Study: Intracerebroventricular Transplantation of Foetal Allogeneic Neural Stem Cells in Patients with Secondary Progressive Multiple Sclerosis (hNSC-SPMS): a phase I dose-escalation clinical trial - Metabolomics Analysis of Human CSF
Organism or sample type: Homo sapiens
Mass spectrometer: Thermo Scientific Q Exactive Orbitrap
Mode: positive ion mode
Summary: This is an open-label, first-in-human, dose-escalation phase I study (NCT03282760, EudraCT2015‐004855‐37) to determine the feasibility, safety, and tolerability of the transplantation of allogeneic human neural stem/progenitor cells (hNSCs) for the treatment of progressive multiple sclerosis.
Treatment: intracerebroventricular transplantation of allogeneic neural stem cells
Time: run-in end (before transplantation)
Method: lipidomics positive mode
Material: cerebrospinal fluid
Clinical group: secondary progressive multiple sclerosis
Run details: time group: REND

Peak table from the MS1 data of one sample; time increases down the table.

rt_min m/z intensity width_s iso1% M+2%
1.21 303.0550 1.5e5 6 - -
1.21 192.0679 1.4e5 4 - -
1.21 192.9794 1.3e5 7 - -
1.21 153.0033 1.3e5 5 - -
1.21 251.0030 1.3e5 5 - -
1.21 253.9964 1.2e5 6 - -
1.21 254.0140 1.2e5 7 - -
1.21 177.1256 1.0e5 6 - -
1.21 271.0652 1.0e5 7 - -
1.21 193.0886 9.6e4 4 - -
1.21 143.0551 8.3e4 116 - -
1.21 134.6398 8.3e4 6 - -
1.21 308.0254 7.9e4 7 - -
1.21 253.1458 7.2e4 7 - -
1.21 208.0397 6.9e4 7 - -
1.21 438.6145 6.3e4 6 - -
1.21 345.0669 5.9e4 9 - -
1.21 447.1641 5.4e4 6 - -
1.21 344.0879 5.2e4 6 - -
1.21 303.0773 4.5e4 40 - -
1.21 705.2110 4.2e4 60 - -
1.21 153.1022 3.6e4 60 - -
1.21 184.1332 3.4e4 58 - -
1.21 247.2417 3.4e4 9 - -
1.21 366.2999 3.3e4 29 - -
1.23 520.3394 2.0e5 6 - -
1.23 455.2536 9.4e4 7 - -
1.23 361.0074 8.2e4 5 - -
1.23 298.2741 7.3e4 7 - -
1.23 670.2181 6.4e4 42 - -
1.23 320.2558 6.2e4 16 - -
1.23 184.0454 5.4e4 63 - -
1.23 597.2002 5.2e4 59 - -
1.23 345.1017 5.0e4 6 - -
1.23 182.0317 3.8e4 51 - -
1.23 184.0567 3.7e4 32 - -
1.23 327.0948 3.7e4 45 - -
1.26 435.0550 1.8e5 6 - -
1.26 411.2503 1.4e5 8 - -
1.26 431.3475 1.4e5 11 - -
1.26 397.2924 1.2e5 13 - -
1.26 227.1058 9.9e4 67 - -
1.26 671.2177 4.7e4 40 - -
1.26 288.2529 3.6e4 13 - -
1.26 239.1488 3.4e4 50 - -
1.26 357.2897 3.2e4 9 - -
1.26 328.0905 3.2e4 38 - -
1.26 420.3314 3.0e4 37 - -
1.26 508.1883 2.6e4 12 - -
1.28 390.3208 1.3e5 8 - -
1.28 383.0469 4.8e4 56 - -
1.28 146.1175 4.4e4 147 - -
1.28 218.1751 3.0e4 17 - -
1.30 248.0048 3.5e4 14 - -
1.32 286.0784 3.5e4 40 - -
1.32 305.1093 3.3e4 31 - -
1.34 335.1252 4.8e4 64 - -
1.34 743.2392 2.4e4 6 - -
1.34 144.1019 2.3e4 12 - -
1.36 486.0945 7.1e4 5 - -
1.36 290.2687 3.6e4 40 - -
1.36 512.4156 3.1e4 8 - -
1.36 242.0891 2.4e4 12 - -
1.36 182.0661 2.3e4 8 - -
1.36 130.1590 2.2e4 8 - -
1.38 318.2403 6.7e4 12 - -
1.38 200.2008 5.7e4 8 - -
1.38 279.2318 5.5e4 40 - -
1.38 313.1433 5.0e4 25 - -
1.38 228.2321 4.9e4 15 - -
1.38 461.2892 4.3e4 27 - -
1.38 354.3111 4.1e4 12 - -
1.38 179.0763 3.8e4 14 - -
1.38 267.1714 3.8e4 8 - -
1.38 426.3688 3.7e4 9 - -
1.38 346.1259 3.7e4 34 - -
1.38 281.9517 3.6e4 15 - -
1.38 390.2975 3.1e4 6 - -
1.40 301.1406 1.2e5 10 - -
1.40 296.2584 1.2e5 15 - -
1.40 205.0859 7.2e4 18 - -
1.40 209.0808 5.8e4 15 - -
1.40 419.2619 4.7e4 36 - -
1.40 204.9933 3.5e4 15 - -
1.40 368.3157 2.9e4 9 - -
1.40 527.3192 2.4e4 10 - -
1.43 367.0701 6.9e4 75 - -
1.43 350.3053 4.9e4 22 - -
1.43 322.9897 4.3e4 47 - -
1.43 642.2101 2.9e4 13 - -
1.43 204.1165 2.8e4 14 - -
1.43 186.0857 2.8e4 12 - -
1.45 447.0989 1.1e5 10 - -
1.45 278.2476 4.3e4 23 - -
1.45 210.1200 3.7e4 36 - -
1.45 155.1178 2.7e4 15 - -
1.47 522.3552 1.7e5 5 - -
1.47 561.1100 1.2e5 6 - -
1.47 597.1801 9.6e4 5 - -
1.47 487.0925 9.1e4 10 44 -
1.47 522.1187 7.1e4 8 - -
1.47 274.2738 4.9e4 54 - -
1.47 465.1097 4.4e4 5 - -
1.47 158.1175 4.1e4 64 - -
1.47 255.2316 3.9e4 60 - -
1.47 199.0753 3.8e4 15 - -
1.47 218.1064 3.8e4 14 - -
1.47 762.1779 3.0e4 14 - -
1.47 198.2044 2.8e4 13 - -
1.49 385.2431 1.9e5 5 - -
1.49 303.2525 1.5e5 5 - -
1.49 405.1062 1.5e5 5 - -
1.49 422.1328 1.0e5 6 - -
1.49 618.1006 8.4e4 8 - -
1.49 399.1773 3.6e4 9 - -
1.49 582.2067 3.5e4 15 - -
1.49 670.2424 3.2e4 6 - -
1.49 569.1917 2.8e4 14 - -
1.51 257.2109 6.1e4 6 - -
1.51 342.0713 5.9e4 68 - -
1.51 348.2892 5.3e4 6 - -
1.53 336.3257 2.4e5 6 - -
1.53 339.2888 1.5e5 16 29 -
1.53 265.1677 4.2e4 19 - -
1.55 243.0711 2.0e5 5 - -
1.55 370.8980 1.0e5 6 - -
1.55 523.0685 7.8e4 5 - -
1.55 203.0763 6.7e4 48 - -
1.55 327.1469 6.6e4 10 - -
1.55 482.4045 6.1e4 10 - -
1.57 152.0235 2.3e5 6 - -
1.57 252.0348 2.2e5 9 - -
1.57 359.0629 2.2e5 5 - -
1.57 140.0018 2.1e5 86 - -
1.57 303.0549 1.8e5 9 - -
1.57 230.9981 1.7e5 9 - -
1.57 153.0033 1.6e5 9 - -
1.57 177.1255 1.6e5 9 - -
1.57 235.1177 1.6e5 6 - -
1.57 308.0255 1.5e5 7 - -
1.57 270.0676 1.5e5 6 - -
1.57 289.0759 1.5e5 9 - -
1.57 253.0162 1.4e5 7 - -
1.57 170.1175 1.4e5 167 - -
1.57 134.6396 1.3e5 9 - -
1.57 268.0886 1.3e5 10 - -
1.57 545.1207 1.3e5 5 - -
1.57 254.0140 1.2e5 6 - -
1.57 125.1003 1.2e5 7 - -
1.57 253.9963 1.2e5 6 - -
1.57 193.0501 1.2e5 7 - -
1.57 248.9878 1.0e5 11 - -
1.57 345.1019 1.0e5 9 - -
1.57 208.0399 9.9e4 7 - -
1.57 290.0584 9.6e4 10 - -
1.57 272.0475 8.6e4 6 - -
1.57 344.0880 8.6e4 7 - -
1.57 286.0090 8.4e4 10 - -
1.57 185.0857 8.2e4 96 - -
1.57 546.1210 8.2e4 5 - -
1.57 177.1018 7.7e4 7 - -
1.57 401.1660 7.6e4 9 - -
1.57 178.4755 7.6e4 7 - -
1.57 538.1985 6.7e4 9 - -
1.57 438.6142 6.7e4 7 - -
1.57 329.0352 6.5e4 7 - -
1.57 291.0556 5.8e4 9 - -
1.57 158.0488 5.5e4 75 - -
1.57 273.0448 5.4e4 5 - -
1.57 371.3157 5.4e4 13 - -
1.57 262.1495 4.7e4 38 - -
1.59 288.0786 1.8e5 10 - -
1.59 133.0134 1.8e5 7 - -
1.59 170.0341 1.7e5 7 - -
1.59 230.9806 1.6e5 10 - -
1.59 192.9798 1.5e5 9 - -
1.59 194.0298 1.5e5 9 - -
1.59 171.0313 1.5e5 7 - -
1.59 433.0630 1.3e5 9 - -
1.59 255.1077 1.3e5 10 - -
1.59 271.0655 1.2e5 7 - -
1.59 295.1753 9.6e4 9 - -
1.59 487.0794 9.4e4 7 - -
1.59 345.0671 8.9e4 10 - -
1.59 308.1161 7.4e4 11 - -
1.59 269.9774 7.3e4 6 - -
1.59 291.0380 6.0e4 9 - -
1.59 485.2723 5.0e4 30 - -
1.59 230.2476 3.6e4 21 - -
1.61 410.3737 1.6e5 7 - -
1.61 263.2368 1.5e5 10 - -
1.61 544.3395 1.1e5 9 - -
1.61 533.1385 1.1e5 5 - -
1.61 265.2522 1.1e5 15 - -
1.61 298.2740 8.7e4 9 - -
1.61 375.0772 6.3e4 7 - -
1.61 247.2418 5.6e4 11 - -
1.61 302.2450 4.1e4 6 - -
1.63 449.0785 2.0e5 6 39 -
1.63 357.0497 1.7e5 16 31 -
1.63 361.0072 1.3e5 7 - -
1.63 431.3475 1.3e5 9 - -
1.63 397.2925 1.2e5 15 - -
1.63 448.1847 9.9e4 5 - -
1.63 473.0815 9.5e4 9 - -
1.63 401.0751 9.5e4 11 - -
1.63 466.1042 8.8e4 6 - -
1.63 356.3271 8.5e4 7 - -
1.63 419.0852 6.8e4 12 - -
1.63 320.2556 6.5e4 5 - -
1.63 483.2714 5.3e4 11 - -
1.63 251.2003 5.1e4 76 - -
1.63 420.3312 4.8e4 14 - -
1.63 227.2002 4.1e4 9 - -
1.63 417.0337 4.1e4 10 - -
1.65 390.3208 1.9e5 11 - -
1.65 589.3268 1.5e5 4 - -
1.65 531.2734 1.1e5 5 - -
1.65 482.1361 6.5e4 6 - -
1.65 374.0792 5.5e4 7 - -
1.65 218.1063 5.3e4 17 - -
1.67 139.9878 5.8e4 62 - -
1.67 155.1542 5.5e4 85 - -
1.67 437.2724 5.1e4 40 - -
1.67 670.2177 4.7e4 10 - -
1.67 277.1756 4.1e4 6 - -
1.67 205.0858 3.5e4 11 - -
1.69 524.3708 1.5e5 5 - -
1.69 241.0358 5.0e4 24 - -
1.69 250.1775 4.0e4 8 - -
1.69 461.2892 3.7e4 9 - -
1.72 387.3101 2.1e5 5 - -
1.72 226.1093 4.5e4 11 - -
1.72 206.0273 4.2e4 10 - -
1.72 186.9953 4.0e4 11 - -
1.72 146.1538 3.8e4 13 - -
1.72 556.4418 3.8e4 6 - -
1.72 222.0050 3.6e4 9 - -
1.72 286.0782 3.2e4 9 - -
1.72 201.0970 3.2e4 9 - -
1.72 204.1166 3.0e4 10 - -
1.72 154.0974 3.0e4 9 - -
1.74 671.1977 1.7e5 5 60 -
1.74 635.1281 1.0e5 6 - -
1.74 595.1362 7.9e4 8 - -
1.74 512.4148 5.1e4 12 - -
1.74 344.9845 4.8e4 15 - -
1.74 389.0149 4.1e4 10 - -
1.74 305.1093 3.9e4 9 - -
1.74 413.2653 3.7e4 6 - -
1.76 597.1803 5.6e4 9 - -
1.76 179.0763 3.0e4 9 - -
1.78 376.3181 1.7e5 5 - -
1.78 561.1094 7.1e4 5 - -
1.78 468.3892 6.2e4 21 - -
1.78 303.0774 4.2e4 16 - -
1.80 521.1175 1.7e5 10 - -
1.80 265.2523 1.4e5 6 - -
1.80 522.1178 1.1e5 14 - -
1.80 228.2320 6.2e4 49 - -
1.82 331.2835 1.2e5 5 - -
1.82 424.3633 6.0e4 11 - -
1.82 346.1251 3.9e4 11 - -
1.84 522.3553 2.4e5 7 - -
1.84 581.1139 2.0e5 5 - -
1.84 418.1242 1.6e5 15 - -
1.84 342.0540 7.5e4 9 - -
1.84 168.1020 7.4e4 168 - -
1.84 350.3054 5.8e4 10 - -
1.84 422.3102 5.8e4 11 - -
1.86 422.1335 1.4e5 9 - -
1.86 670.2425 7.1e4 24 - -
1.86 239.1488 6.7e4 76 - -
1.86 401.1666 5.8e4 11 - -
1.86 204.0900 4.2e4 16 - -
1.88 405.1061 2.3e5 6 - -
1.88 385.2430 2.2e5 6 - -
1.88 303.2527 1.6e5 7 - -
1.88 319.2993 7.7e4 10 - -
1.90 230.0006 2.2e5 6 - -
1.90 208.0312 2.2e5 11 - -
1.90 243.0709 2.1e5 10 - -
1.90 174.0401 2.1e5 6 - -
1.90 359.0623 2.0e5 12 - -
1.90 266.0867 1.9e5 10 - -
1.90 133.0133 1.9e5 6 - -
1.90 287.0965 1.7e5 12 - -
1.90 252.0346 1.6e5 6 - -
1.90 370.9030 1.5e5 12 - -
1.90 125.1004 1.5e5 14 - -
1.90 177.1253 1.3e5 7 - -
1.90 303.0548 1.3e5 6 - -
1.90 450.0781 1.3e5 12 - -
1.90 192.9796 1.2e5 11 - -
1.90 308.0254 1.2e5 12 - -
1.90 134.6394 1.1e5 9 - -
1.90 526.4315 1.1e5 15 - -
1.90 345.0673 1.1e5 12 - -
1.90 433.0839 1.0e5 9 - -
1.90 462.8557 1.0e5 6 - -
1.90 342.0173 1.0e5 11 - -
1.90 289.0761 9.7e4 12 - -
1.90 208.0398 9.6e4 12 - -
1.90 329.0353 9.1e4 12 - -
1.90 153.0208 8.9e4 5 - -
1.90 536.2197 8.1e4 10 - -
1.90 193.0501 7.8e4 7 - -
1.90 171.0314 7.5e4 6 - -
1.90 291.0379 6.8e4 6 - -
1.90 267.9978 6.8e4 26 - -
1.90 269.9776 6.6e4 10 - -
1.90 253.9964 6.4e4 9 - -
1.90 325.0227 6.3e4 21 - -
1.90 253.0163 6.0e4 10 - -
1.90 570.4578 5.9e4 10 - -
1.90 148.0651 3.8e4 6 - -
1.90 184.0453 3.7e4 20 - -
1.92 212.0806 2.0e5 10 - -
1.92 230.9980 1.5e5 7 - -
1.92 171.0139 1.4e5 6 - -
1.92 522.2042 1.4e5 7 - -
1.92 288.0787 1.3e5 6 - -
1.92 252.1481 1.3e5 9 - -
1.92 152.0235 1.2e5 7 - -
1.92 170.0341 1.2e5 7 - -
1.92 230.9805 1.2e5 11 - -
1.92 153.0032 1.2e5 7 - -
1.92 254.0139 1.0e5 7 - -
1.92 482.4042 1.0e5 17 - -
1.92 268.0892 9.5e4 11 - -
1.92 295.1753 9.5e4 7 - -
1.92 147.0624 9.4e4 14 - -
1.92 438.3787 9.2e4 19 - -
1.92 327.0562 8.1e4 14 - -
1.92 290.0581 8.0e4 9 - -
1.92 324.9862 8.0e4 10 - -
1.92 181.0711 7.9e4 6 - -
1.92 327.1470 6.6e4 15 - -
1.92 375.0769 5.8e4 36 - -
1.94 410.3741 2.3e5 10 - -
1.94 499.1276 2.0e5 5 - -
1.94 745.2176 1.1e5 6 - -
1.94 374.0792 9.5e4 14 - -
1.94 512.1830 7.2e4 5 - -
1.94 344.0871 6.5e4 9 - -
1.96 374.3020 1.3e5 12 - -
1.96 335.2939 6.1e4 12 - -
1.96 461.2896 4.1e4 10 - -
1.98 448.0995 2.1e5 5 - -
1.98 605.1781 1.7e5 4 - -
1.98 487.1668 1.6e5 4 - -
1.98 561.0975 1.4e5 7 - -
1.98 525.1845 1.4e5 7 - -
1.98 326.9644 1.3e5 9 - -
1.98 401.0754 1.3e5 10 - -
1.98 523.0687 1.1e5 14 - -
1.98 382.0436 9.9e4 11 34 -
1.98 433.0472 6.4e4 5 - -
1.98 171.1127 4.9e4 64 - -
1.98 230.1748 4.1e4 11 - -
2.00 425.1094 2.1e5 6 - -
2.00 263.2367 2.0e5 9 - -
2.00 449.0794 2.0e5 14 - -
2.00 420.1532 1.6e5 6 - -
2.00 171.1490 1.5e5 14 - -
2.00 531.2743 1.2e5 5 - -
2.00 302.2450 1.2e5 5 - -
2.00 471.0600 1.2e5 9 - -
2.00 491.1251 1.0e5 6 - -
2.00 211.1440 5.9e4 173 - -
2.03 589.3272 2.0e5 7 - -
2.03 420.3313 1.2e5 16 - -
2.03 285.2980 8.4e4 9 - -
2.03 399.3460 8.0e4 24 - -
2.03 171.1378 6.8e4 17 - -
2.03 269.2110 6.4e4 51 - -
2.03 187.1441 5.5e4 120 - -
2.03 206.1749 5.4e4 30 - -
2.03 154.0974 4.6e4 50 - -
2.03 204.0899 4.1e4 20 - -
2.03 205.0857 4.1e4 10 - -
2.03 185.1284 4.0e4 12 - -
2.05 642.2094 2.2e5 6 - -
2.05 228.1594 7.1e4 54 - -
2.05 269.2472 6.5e4 75 - -
2.05 540.4467 5.9e4 6 - -
2.05 241.2162 5.1e4 69 - -
2.05 155.1177 4.6e4 10 - -
2.05 128.1069 4.5e4 21 - -
2.05 271.2265 4.3e4 37 - -
2.07 643.2108 1.5e5 5 - -
2.07 595.1361 1.0e5 7 - -
2.07 173.1286 7.8e4 118 - -
2.07 255.2315 4.9e4 30 - -
2.09 524.3710 1.7e5 7 - -
2.09 563.0905 7.1e4 6 - -
2.09 496.4209 6.9e4 12 - -
2.11 427.3031 9.2e4 6 - -
2.11 452.3943 6.5e4 14 - -
2.11 355.2870 6.2e4 16 - -
